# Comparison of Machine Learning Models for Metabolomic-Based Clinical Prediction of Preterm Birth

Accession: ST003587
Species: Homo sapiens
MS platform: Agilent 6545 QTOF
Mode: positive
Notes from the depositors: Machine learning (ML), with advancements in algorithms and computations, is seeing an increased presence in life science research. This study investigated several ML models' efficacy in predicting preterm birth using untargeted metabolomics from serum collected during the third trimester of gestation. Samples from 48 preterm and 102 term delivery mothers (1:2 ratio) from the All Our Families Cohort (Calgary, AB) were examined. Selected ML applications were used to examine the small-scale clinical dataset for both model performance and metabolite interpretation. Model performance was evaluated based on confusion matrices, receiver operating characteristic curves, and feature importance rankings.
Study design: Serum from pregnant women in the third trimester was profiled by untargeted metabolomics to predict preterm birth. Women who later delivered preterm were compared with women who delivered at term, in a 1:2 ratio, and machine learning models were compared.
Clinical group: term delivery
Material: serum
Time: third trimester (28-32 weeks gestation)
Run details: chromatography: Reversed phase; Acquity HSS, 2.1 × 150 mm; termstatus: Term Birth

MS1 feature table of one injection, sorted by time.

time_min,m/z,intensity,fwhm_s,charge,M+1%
10.64,476.308,5.7e2,11,-,-
10.64,590.402,5.5e2,14,-,-
10.65,199.093,2.2e3,4,-,-
10.65,115.964,1.9e3,213,-,-
10.65,473.329,6.9e2,12,-,-
10.65,389.228,4.8e2,4,-,-
10.66,421.231,1.7e3,3,1,19
10.66,296.153,9.0e2,3,2,46
10.66,161.096,8.5e2,4,-,-
10.66,262.144,3.0e3,4,1,18
10.66,399.249,7.0e2,4,-,-
10.66,299.162,6.5e2,4,-,-
10.67,91.504,2.7e3,208,-,-
10.67,199.595,4.6e2,4,-,-
10.67,464.312,6.3e2,10,-,-
10.68,100.112,1.1e3,156,-,-
10.68,327.228,6.1e2,3,-,-
10.69,567.887,9.8e2,13,-,-
10.69,283.224,9.4e2,5,-,-
10.69,387.249,4.5e2,5,-,-
10.69,688.518,4.5e2,9,-,-
10.70,371.275,5.9e2,15,-,-
10.71,693.474,2.2e3,9,1,29
10.72,503.354,5.1e2,7,-,-
10.72,568.389,6.0e2,14,-,-
10.73,327.250,7.0e2,16,-,-
10.74,570.365,2.1e3,13,2,54
10.74,883.593,5.4e2,10,-,-
10.75,397.197,6.5e2,5,-,-
10.76,454.295,4.9e2,13,-,-
10.79,453.292,3.0e3,12,2,45
10.79,450.814,1.2e3,12,2,58
10.79,335.124,1.3e3,4,-,-
10.80,367.187,1.2e3,6,-,-
10.80,567.349,8.4e2,5,-,-
10.82,546.376,6.9e2,11,-,-
10.82,665.425,5.9e2,12,-,-
10.83,548.854,1.3e3,12,-,-
10.84,545.874,1.1e3,13,-,-
10.85,69.994,5.3e2,117,-,-
